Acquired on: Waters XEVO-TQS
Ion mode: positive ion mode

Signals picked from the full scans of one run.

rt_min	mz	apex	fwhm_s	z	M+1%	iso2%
0.53	488.005	9.1e6	51	-	-	-
0.53	488.453	6.9e6	25	-	-	-
0.58	516.170	1.3e8	13	-	-	-
0.58	516.106	1.3e8	13	-	-	-
0.58	516.042	1.3e8	13	-	-	-
0.58	515.978	1.3e8	13	-	-	-
0.58	516.298	1.3e8	13	-	-	-
0.58	516.362	1.3e8	13	-	-	-
0.58	515.914	1.3e8	13	-	-	-
0.58	515.850	1.3e8	13	-	-	-
0.58	516.426	1.3e8	13	-	-	-
0.58	516.490	1.3e8	13	-	-	-
0.58	515.786	1.3e8	13	-	-	-
0.58	515.722	1.3e8	13	-	-	-
0.58	516.554	1.3e8	13	-	-	-
0.58	516.618	1.3e8	16	-	-	-
0.58	516.682	1.3e8	16	-	-	-
0.58	516.234	1.3e8	13	-	-	-
0.58	533.709	6.3e7	13	-	-	-
0.58	533.773	5.8e7	13	-	-	-
0.58	518.282	5.1e7	16	-	-	-
0.58	518.218	4.9e7	19	-	-	-
0.58	518.154	4.5e7	19	-	-	-
0.58	517.962	4.5e7	22	-	-	-
0.58	518.090	4.4e7	13	-	-	-
0.58	518.346	4.3e7	13	-	-	-
0.58	518.410	4.0e7	16	-	-	-
0.58	534.541	3.7e7	13	-	-	-
0.58	555.152	2.7e7	9	-	-	-
0.63	542.286	9.2e6	41	-	-	-
0.63	797.935	8.8e6	28	-	-	-
0.69	584.789	1.1e7	111	-	-	-
0.69	387.824	8.7e6	32	-	-	-
0.69	599.063	8.2e6	60	-	-	-
0.79	570.451	1.1e7	44	-	-	-
0.90	606.424	1.6e7	294	-	-	-
0.90	606.552	1.4e7	19	-	-	-
0.90	606.232	1.3e7	19	-	-	-
0.90	628.443	1.3e7	161	-	-	-
0.90	583.957	1.3e7	54	-	-	-
0.90	562.578	1.2e7	41	-	-	-
0.90	628.251	1.2e7	73	-	-	-
0.90	797.871	1.1e7	16	-	-	-
0.90	496.198	1.1e7	32	-	-	-
0.90	539.918	1.1e7	57	-	-	-
0.90	539.982	9.8e6	22	-	-	-
0.90	584.981	9.5e6	22	-	-	-
0.90	628.827	9.4e6	63	-	-	-
0.90	628.699	9.3e6	32	-	-	-
0.90	578.708	8.5e6	35	-	-	-
0.90	541.006	8.4e6	28	-	-	-
0.90	562.642	8.3e6	38	-	-	-
1.00	239.754	1.1e7	85	-	-	-
1.00	540.686	9.6e6	89	-	-	-
1.05	583.893	9.8e6	22	-	-	-
1.05	528.652	9.0e6	76	-	-	-
1.05	518.538	8.7e6	54	-	-	-
1.05	797.999	8.7e6	38	-	-	-
1.05	561.809	8.4e6	32	-	-	-
1.05	555.024	7.9e6	44	-	-	-
1.21	621.658	8.2e6	22	-	-	-
1.21	570.579	8.1e6	79	-	-	-
1.21	518.090	7.9e6	51	-	-	-
1.21	555.216	7.3e6	32	-	-	-
1.27	628.123	8.6e6	32	-	-	-
1.27	140.009	8.6e6	28	-	-	-
1.27	797.935	7.9e6	28	-	-	-
1.27	139.753	7.9e6	28	-	-	-
1.32	606.104	7.9e6	47	-	-	-
1.37	540.622	1.0e7	104	-	-	-
1.37	402.676	8.1e6	28	-	-	-
1.42	528.716	1.0e7	25	-	-	-
1.42	474.562	9.8e6	104	-	-	-
1.42	562.642	9.0e6	19	-	-	-
1.42	687.011	8.8e6	25	-	-	-
1.42	753.770	7.8e6	16	-	-	-
1.42	570.131	7.2e6	25	-	-	-
1.48	496.134	9.4e6	25	-	-	-
1.48	555.152	7.8e6	28	-	-	-
1.48	534.669	7.4e6	35	-	-	-
1.53	474.050	9.7e6	54	-	-	-
1.53	752.298	9.1e6	98	-	-	-
1.58	606.232	1.1e7	465	-	-	-
1.58	460.543	1.0e7	85	-	-	-
1.58	584.981	9.0e6	28	-	-	-
1.58	408.437	8.9e6	28	-	-	-
1.58	528.076	8.5e6	70	-	-	-
1.63	570.451	8.7e6	47	-	-	-
1.69	583.893	1.0e7	35	-	-	-
1.69	489.669	9.1e6	70	-	-	-
1.69	628.955	7.7e6	32	-	-	-
1.74	528.396	9.6e6	139	-	-	-
1.74	430.137	7.9e6	28	-	-	-
1.74	629.019	7.6e6	41	-	-	-
1.79	628.571	1.1e7	133	-	-	-
1.79	711.270	9.3e6	73	-	-	-
1.79	540.814	8.0e6	19	-	-	-
1.79	628.699	7.9e6	73	-	-	-
1.79	798.575	7.2e6	60	-	-	-
1.85	570.515	9.8e6	120	-	-	-
1.90	562.578	9.4e6	25	-	-	-
1.90	430.457	8.0e6	25	-	-	-
1.95	460.159	9.9e6	117	-	-	-
2.00	540.750	9.4e6	63	-	-	-
2.00	496.518	8.9e6	76	-	-	-
2.00	540.942	8.5e6	28	-	-	-
2.06	496.390	1.1e7	187	-	-	-
2.06	496.198	1.0e7	44	-	-	-
2.06	606.168	9.4e6	111	-	-	-
2.06	517.962	8.9e6	28	-	-	-
2.06	583.829	7.5e6	19	-	-	-
2.11	562.001	8.8e6	54	-	-	-
2.11	334.820	8.2e6	101	-	-	-
2.11	518.090	7.1e6	22	-	-	-
2.16	539.918	9.9e6	32	-	-	-
2.16	584.021	9.9e6	202	-	-	-
2.16	539.854	8.8e6	82	-	-	-
2.16	474.050	8.6e6	146	-	-	-
2.16	711.334	7.9e6	22	-	-	-
2.21	430.329	8.2e6	35	-	-	-
2.27	540.110	1.1e7	323	-	-	-
2.27	584.853	1.0e7	136	-	-	-
2.27	583.957	9.5e6	28	-	-	-
2.32	606.552	1.0e7	177	-	-	-
2.32	540.878	8.3e6	47	-	-	-
2.32	754.602	7.5e6	51	-	-	-
2.37	518.602	9.6e6	22	-	-	-
2.43	239.754	7.9e6	19	-	-	-
2.48	180.855	7.8e6	25	-	-	-
2.48	496.070	7.5e6	25	-	-	-
2.53	180.791	7.3e6	22	-	-	-
2.58	139.817	1.0e7	139	-	-	-
2.58	140.201	1.0e7	117	-	-	-
2.64	562.642	8.6e6	66	-	-	-
2.64	540.686	8.1e6	82	-	-	-
2.64	555.024	8.0e6	66	-	-	-
2.64	325.921	7.8e6	35	-	-	-
2.69	578.708	8.4e6	44	-	-	-
2.69	583.829	7.7e6	19	-	-	-
2.69	622.746	7.1e6	32	-	-	-
2.74	562.578	9.4e6	85	-	-	-
2.74	460.352	9.0e6	70	-	-	-
2.74	562.065	8.1e6	16	-	-	-
2.74	528.140	7.3e6	35	-	-	-
2.79	325.985	8.1e6	120	-	-	-
2.79	628.635	6.9e6	28	-	-	-
2.85	139.881	1.1e7	117	-	-	-
2.85	539.982	8.9e6	35	-	-	-
2.85	139.625	8.0e6	32	-	-	-
2.85	474.498	7.1e6	32	-	-	-
2.90	518.538	8.0e6	35	-	-	-
2.95	388.592	8.8e6	25	-	-	-
2.95	539.790	8.5e6	25	-	-	-
2.95	533.645	8.5e6	28	-	-	-
2.95	753.770	8.1e6	63	-	-	-
2.95	628.763	8.0e6	41	-	-	-
3.01	540.558	1.0e7	250	-	-	-
3.01	180.983	8.5e6	73	-	-	-
3.01	181.239	8.3e6	73	-	-	-
3.01	534.669	7.8e6	16	-	-	-
3.01	460.480	7.8e6	57	-	-	-
3.06	180.855	9.2e6	63	-	-	-
3.06	583.957	7.3e6	54	-	-	-
3.11	496.134	9.0e6	41	-	-	-
3.16	513.737	1.1e7	54	-	-	-
3.16	181.047	9.1e6	101	-	-	-
3.16	711.334	7.1e6	51	-	-	-
3.16	430.265	6.2e6	25	-	-	-
3.22	516.682	8.1e6	38	-	-	-
3.22	598.935	6.8e6	22	-	-	-
3.27	584.789	1.0e7	51	-	-	-
3.27	752.362	8.4e6	28	-	-	-
3.27	628.315	8.2e6	70	-	-	-
3.27	564.306	7.3e6	28	-	-	-
3.32	305.692	1.0e7	73	-	-	-
3.32	140.137	9.4e6	136	-	-	-
3.32	180.791	8.6e6	63	-	-	-
3.37	140.073	1.1e7	174	-	-	-
3.37	180.919	9.5e6	98	-	-	-
3.37	539.918	8.5e6	73	-	-	-
3.43	181.111	1.1e7	130	-	-	-
3.43	140.009	1.0e7	158	-	-	-
3.43	518.218	9.9e6	310	-	-	-
3.43	180.727	8.6e6	79	-	-	-
3.43	562.001	7.7e6	47	-	-	-
3.43	240.586	6.7e6	38	-	-	-
3.48	139.689	9.7e6	120	-	-	-
3.48	711.270	8.6e6	326	-	-	-
3.48	528.204	7.5e6	38	-	-	-
3.48	459.967	7.2e6	51	-	-	-
3.53	599.191	7.0e6	41	-	-	-
3.59	139.753	1.0e7	117	-	-	-
3.59	460.415	8.2e6	51	-	-	-
3.64	518.602	7.5e6	16	-	-	-
3.69	460.543	7.1e6	66	-	-	-
3.74	540.622	8.6e6	66	-	-	-
3.74	117.665	7.4e6	25	-	-	-
3.80	518.474	8.4e6	92	-	-	-
3.80	518.538	7.2e6	22	-	-	-
3.85	518.090	6.8e6	28	-	-	-
3.90	583.893	7.5e6	142	-	-	-
3.90	711.398	7.3e6	28	-	-	-
3.90	539.854	6.9e6	44	-	-	-
3.90	540.814	6.9e6	63	-	-	-
3.90	473.986	6.8e6	54	-	-	-
3.95	496.070	8.1e6	35	-	-	-
3.95	496.518	7.3e6	22	-	-	-
3.95	387.888	7.0e6	44	-	-	-
4.01	578.708	9.4e6	54	-	-	-
4.01	528.268	6.4e6	41	-	-	-
4.06	564.306	8.5e6	28	-	-	-
4.06	628.763	7.3e6	35	-	-	-
4.06	564.050	6.9e6	13	-	-	-
4.06	460.287	6.5e6	32	-	-	-
4.06	628.699	6.5e6	19	-	-	-
4.11	490.629	7.0e6	44	-	-	-
4.17	584.661	9.4e6	108	-	-	-
4.17	651.998	7.3e6	25	-	-	-
4.17	534.733	7.1e6	117	-	-	-
4.22	388.528	8.6e6	104	-	-	-
4.22	584.725	7.9e6	54	-	-	-
4.22	496.454	7.3e6	60	-	-	-
4.22	539.790	7.2e6	28	-	-	-
4.22	564.178	7.0e6	66	-	-	-
4.27	496.262	8.3e6	66	-	-	-
4.27	752.362	8.0e6	63	-	-	-
4.27	562.001	7.1e6	47	-	-	-
4.32	628.635	8.6e6	22	-	-	-
4.32	622.938	6.9e6	28	-	-	-
4.32	181.047	6.8e6	22	-	-	-
4.38	628.507	8.8e6	127	-	-	-
4.38	562.129	8.6e6	199	-	-	-
4.38	474.498	8.6e6	136	-	-	-
4.43	628.443	9.6e6	63	-	-	-
4.43	622.810	8.0e6	63	-	-	-
4.43	750.378	8.0e6	38	-	-	-
4.43	540.046	7.4e6	161	-	-	-
4.43	305.692	7.4e6	66	-	-	-
4.48	583.957	9.2e6	98	-	-	-
4.48	628.187	8.0e6	108	-	-	-
4.48	474.562	7.8e6	63	-	-	-
4.48	564.050	7.7e6	92	-	-	-
4.48	564.242	7.4e6	127	-	-	-
4.48	798.767	7.4e6	66	-	-	-
4.48	667.040	7.1e6	19	-	-	-
4.48	579.156	6.9e6	47	-	-	-
4.48	430.265	6.6e6	32	-	-	-
4.48	401.715	6.3e6	38	-	-	-
4.48	446.589	6.2e6	35	-	-	-
4.48	388.592	6.0e6	19	-	-	-
4.53	496.198	8.7e6	92	-	-	-
4.53	474.050	8.4e6	85	-	-	-
4.53	516.298	6.9e6	63	-	-	-
4.59	490.565	1.1e7	655	-	-	-
4.59	460.352	7.6e6	47	-	-	-
4.59	495.942	7.2e6	28	-	-	-
4.59	623.387	6.4e6	22	-	-	-
4.64	798.511	1.0e7	503	-	-	-
4.64	496.006	6.7e6	35	-	-	-
4.64	650.270	6.5e6	54	-	-	-
4.69	489.669	1.1e7	452	-	-	-
4.69	474.114	8.9e6	35	-	-	-
4.69	460.095	8.2e6	32	-	-	-
4.69	564.114	7.8e6	57	-	-	-
4.75	578.772	8.0e6	297	-	-	-
4.80	387.952	8.2e6	98	-	-	-
4.80	666.784	7.9e6	288	-	-	-
4.85	628.635	8.1e6	38	-	-	-
4.85	628.699	6.4e6	13	-	-	-
4.90	608.152	7.7e6	272	-	-	-
4.90	577.620	6.7e6	35	-	-	-
4.90	579.220	6.1e6	51	-	-	-
5.01	798.575	9.7e6	421	-	-	-
5.01	584.917	6.6e6	25	-	-	-
5.06	628.315	8.0e6	291	-	-	-
5.06	539.854	6.5e6	28	-	-	-
5.11	606.168	1.0e7	70	-	-	-
5.11	608.088	7.2e6	38	-	-	-
5.11	623.002	7.0e6	92	-	-	-
5.11	623.323	6.7e6	25	-	-	-
5.11	652.126	6.1e6	16	-	-	-
5.22	562.513	1.0e7	294	-	-	-
5.22	797.807	8.7e6	123	-	-	-
5.22	540.686	8.3e6	44	-	-	-
5.22	516.234	7.8e6	57	-	-	-
5.22	562.001	6.9e6	13	-	-	-
5.27	606.488	8.2e6	206	-	-	-
5.27	518.538	7.9e6	92	-	-	-
5.27	754.666	7.6e6	98	-	-	-
5.27	387.888	6.9e6	47	-	-	-
5.27	516.042	6.8e6	38	-	-	-
5.27	535.181	6.3e6	25	-	-	-
5.38	623.194	6.7e6	32	-	-	-
5.38	473.986	6.4e6	73	-	-	-
5.43	628.507	7.4e6	41	-	-	-
5.48	563.986	8.1e6	38	-	-	-
5.48	752.426	7.0e6	79	-	-	-
5.48	564.370	6.8e6	60	-	-	-
5.48	401.715	6.8e6	38	-	-	-
5.48	628.699	6.6e6	38	-	-	-
5.48	711.462	6.5e6	19	-	-	-
5.54	753.770	9.7e6	339	-	-	-
5.54	539.982	7.9e6	66	-	-	-
5.54	563.858	5.7e6	19	-	-	-
5.64	518.474	8.3e6	54	-	-	-
5.64	496.454	6.5e6	51	-	-	-
5.64	652.190	6.3e6	25	-	-	-
5.69	607.896	7.7e6	32	-	-	-
5.69	754.730	7.4e6	41	-	-	-
5.69	563.922	7.0e6	35	-	-	-
5.69	652.254	6.9e6	35	-	-	-
5.75	496.262	7.7e6	19	-	-	-
5.80	518.026	6.9e6	47	-	-	-
5.85	562.065	7.9e6	35	-	-	-
5.85	474.114	7.5e6	133	-	-	-
5.91	402.611	6.9e6	76	-	-	-
5.91	623.387	6.7e6	32	-	-	-
5.91	652.062	6.1e6	51	-	-	-
5.96	584.725	8.6e6	101	-	-	-
5.96	798.703	7.9e6	202	-	-	-
5.96	579.284	7.5e6	38	-	-	-
5.96	584.661	7.3e6	41	-	-	-
5.96	667.104	7.1e6	104	-	-	-
5.96	358.249	7.0e6	25	-	-	-
5.96	516.362	7.0e6	47	-	-	-
5.96	579.348	6.9e6	25	-	-	-
5.96	564.114	6.5e6	60	-	-	-
5.96	579.220	6.5e6	32	-	-	-
6.01	446.525	9.5e6	320	-	-	-
6.01	577.620	8.7e6	41	-	-	-
6.01	540.622	7.8e6	180	-	-	-
6.01	711.398	7.7e6	117	-	-	-
6.01	753.706	7.5e6	231	-	-	-
6.01	799.023	6.9e6	25	-	-	-
6.01	797.743	6.9e6	41	-	-	-
6.06	516.170	6.7e6	32	-	-	-
6.06	358.057	5.8e6	41	-	-	-
6.12	711.334	9.3e6	54	-	-	-
6.12	628.379	9.1e6	123	-	-	-
6.12	608.024	7.3e6	212	-	-	-
6.22	518.474	8.2e6	60	-	-	-
6.22	628.507	7.2e6	19	-	-	-
6.22	798.767	7.2e6	63	-	-	-
6.22	606.168	6.2e6	35	-	-	-
6.28	459.903	5.6e6	28	-	-	-
6.33	608.088	7.9e6	206	-	-	-
6.33	622.875	7.7e6	101	-	-	-
6.33	666.976	7.6e6	13	-	-	-
6.33	539.918	7.0e6	35	-	-	-
6.33	535.117	6.7e6	57	-	-	-
6.33	650.334	6.6e6	28	-	-	-
6.33	496.390	6.5e6	44	-	-	-
6.43	798.639	8.9e6	231	-	-	-
6.43	496.326	7.3e6	101	-	-	-
6.43	666.848	7.3e6	120	-	-	-
6.49	623.194	8.4e6	184	-	-	-
6.49	754.795	7.5e6	19	-	-	-
6.49	564.178	7.5e6	168	-	-	-
6.49	628.571	7.1e6	41	-	-	-
6.49	563.858	6.8e6	25	-	-	-
6.54	533.645	1.1e7	354	-	-	-
6.54	606.552	7.0e6	44	-	-	-
6.54	583.829	6.8e6	44	-	-	-
6.54	667.040	6.6e6	38	-	-	-
6.59	490.693	7.9e6	13	-	-	-
6.59	562.578	7.1e6	35	-	-	-
6.59	752.426	6.8e6	41	-	-	-
6.59	628.187	6.7e6	19	-	-	-
6.59	584.021	6.7e6	92	-	-	-
6.59	667.168	6.7e6	16	-	-	-
6.59	326.113	6.2e6	63	-	-	-
6.64	562.193	8.9e6	193	-	-	-
6.64	750.378	8.6e6	190	-	-	-
6.64	496.262	7.7e6	79	-	-	-
6.70	797.935	1.1e7	459	-	-	-
6.70	622.810	8.1e6	225	-	-	-
6.70	563.986	7.9e6	95	-	-	-
6.70	564.050	6.9e6	168	-	-	-
6.70	623.131	6.9e6	28	-	-	-
6.75	562.065	9.5e6	54	-	-	-
6.75	358.185	7.4e6	66	-	-	-
6.80	628.443	9.0e6	104	-	-	-
6.80	518.538	8.0e6	66	-	-	-
6.80	577.620	7.4e6	165	-	-	-
6.80	539.854	6.9e6	60	-	-	-
6.80	652.062	6.8e6	32	-	-	-
6.80	358.057	6.2e6	44	-	-	-
6.85	605.976	6.5e6	19	-	-	-
6.85	326.305	6.1e6	38	-	-	-
6.91	754.602	9.4e6	307	-	-	-
6.91	583.957	7.8e6	79	-	-	-
6.91	622.875	7.5e6	146	-	-	-
6.91	578.836	7.2e6	76	-	-	-
6.91	652.254	6.4e6	146	-	-	-
6.96	474.434	1.1e7	199	-	-	-
6.96	564.242	8.2e6	180	-	-	-
6.96	608.216	7.6e6	158	-	-	-
6.96	579.348	7.1e6	130	-	-	-
6.96	239.818	7.0e6	38	-	-	-
6.96	628.059	6.7e6	25	-	-	-
